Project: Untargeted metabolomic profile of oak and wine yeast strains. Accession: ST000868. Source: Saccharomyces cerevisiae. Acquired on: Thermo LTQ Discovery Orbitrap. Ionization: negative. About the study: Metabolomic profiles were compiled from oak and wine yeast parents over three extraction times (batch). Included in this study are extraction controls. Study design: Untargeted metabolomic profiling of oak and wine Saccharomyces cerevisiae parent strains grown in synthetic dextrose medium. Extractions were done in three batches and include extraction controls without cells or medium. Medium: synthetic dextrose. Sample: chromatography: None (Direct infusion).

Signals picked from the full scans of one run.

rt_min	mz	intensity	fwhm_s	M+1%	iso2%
0.17	271.228	9.2e4	8	-	-
0.17	87.009	8.3e4	13	-	-
0.17	655.096	7.2e4	4	-	-
0.17	488.755	5.2e4	5	-	-
0.17	506.725	5.1e4	3	-	-
0.17	339.200	4.6e4	10	-	-
0.17	196.932	3.4e4	6	-	-
0.17	75.009	3.2e4	3	-	-
0.18	96.961	9.0e6	3	-	-
0.18	232.883	2.1e6	9	-	-
0.18	504.729	1.1e5	7	-	-
0.18	163.973	1.0e5	4	-	-
0.18	102.056	9.9e4	11	-	-
0.18	370.804	8.3e4	7	-	-
0.18	164.050	7.9e4	3	-	-
0.18	163.947	7.8e4	8	-	-
0.18	699.574	5.0e4	2	-	-
0.18	130.088	4.6e4	12	-	-
0.18	655.751	4.3e5	11	-	-
0.18	679.595	6.4e4	3	-	-
0.18	72.856	6.0e4	14	-	-
0.18	72.851	5.9e4	12	-	-
0.18	127.052	3.8e4	5	-	-
0.19	194.937	5.5e5	6	-	-
0.19	655.833	4.4e5	8	-	-
0.19	655.614	3.6e5	5	-	-
0.19	131.083	1.4e5	15	-	-
0.19	78.959	1.3e5	13	-	-
0.19	256.236	1.2e5	9	-	-
0.19	163.942	1.0e5	18	-	-
0.19	297.153	7.3e4	9	-	-
0.19	72.840	6.7e4	3	-	-
0.19	163.968	5.7e4	5	-	-
0.19	404.044	5.2e4	9	-	-
0.19	280.985	4.8e4	7	-	-
0.19	406.763	4.7e4	9	-	-
0.19	234.887	3.8e4	2	-	-
0.19	88.041	3.0e4	11	-	-
0.20	232.893	3.2e5	8	-	-
0.20	254.958	8.8e4	8	-	-
0.20	83.014	4.1e4	9	-	-
0.20	434.928	3.4e4	3	-	-
0.20	81.651	2.4e4	6	-	-
0.21	277.023	5.3e5	6	-	-
0.21	655.354	4.2e5	4	-	-
0.21	655.469	3.0e5	4	154	-
0.21	655.242	1.9e5	5	-	-
0.21	655.193	1.8e5	8	-	-
0.21	72.815	6.2e4	9	-	-
0.21	116.072	4.2e4	12	-	-
0.21	72.806	3.8e4	7	-	-
0.21	115.040	3.2e4	5	-	-
0.22	495.042	1.9e5	12	-	-
0.22	72.868	6.8e4	7	-	-
0.22	163.960	6.6e4	8	-	-
0.22	272.056	6.6e4	7	-	-
0.22	310.012	4.3e4	7	-	-
0.22	281.969	4.0e4	7	-	-
0.22	655.768	3.7e5	9	-	-
0.22	655.743	3.7e5	4	-	-
0.22	314.979	2.0e5	10	-	-
0.22	655.285	1.8e5	4	-	-
0.22	450.902	1.6e5	8	-	-
0.22	270.839	9.6e4	8	-	-
0.22	655.149	9.6e4	3	-	-
0.22	72.809	4.8e4	8	-	-
0.22	326.109	3.9e4	3	-	-
0.22	73.030	3.4e4	10	-	-
0.22	278.036	2.8e4	4	-	-
0.22	111.009	2.4e4	2	-	-
0.23	655.500	2.8e5	2	-	-
0.23	655.335	2.7e5	3	-	-
0.23	326.610	1.5e5	4	-	-
0.23	306.076	8.8e4	14	-	-
0.23	163.872	8.3e4	4	-	-
0.23	163.919	8.0e4	19	-	-
0.23	163.859	7.9e4	5	-	-
0.23	72.829	6.1e4	7	-	-
0.23	72.816	3.8e4	5	-	-
0.24	655.530	3.9e5	2	-	-
0.24	655.657	3.5e5	7	-	-
0.24	119.035	1.5e5	14	-	-
0.24	163.886	1.1e5	3	-	-
0.24	163.908	8.5e4	9	-	-
0.24	163.932	7.9e4	12	-	-
0.24	72.841	6.4e4	10	-	-
0.24	326.627	5.7e4	4	-	-
0.24	183.018	4.1e4	10	-	-
0.25	655.606	5.2e5	6	-	-
0.25	146.046	4.7e5	7	-	-
0.25	277.033	4.1e5	7	-	-
0.25	145.062	4.0e5	13	-	-
0.25	359.119	3.0e5	6	-	-
0.25	71.014	2.4e5	15	-	-
0.25	134.916	2.0e5	11	-	-
0.25	174.089	1.8e5	8	-	-
0.25	224.948	1.4e5	7	-	-
0.25	325.125	1.4e5	5	-	-
0.25	156.991	1.4e5	4	-	-
0.25	206.937	1.2e5	8	-	-
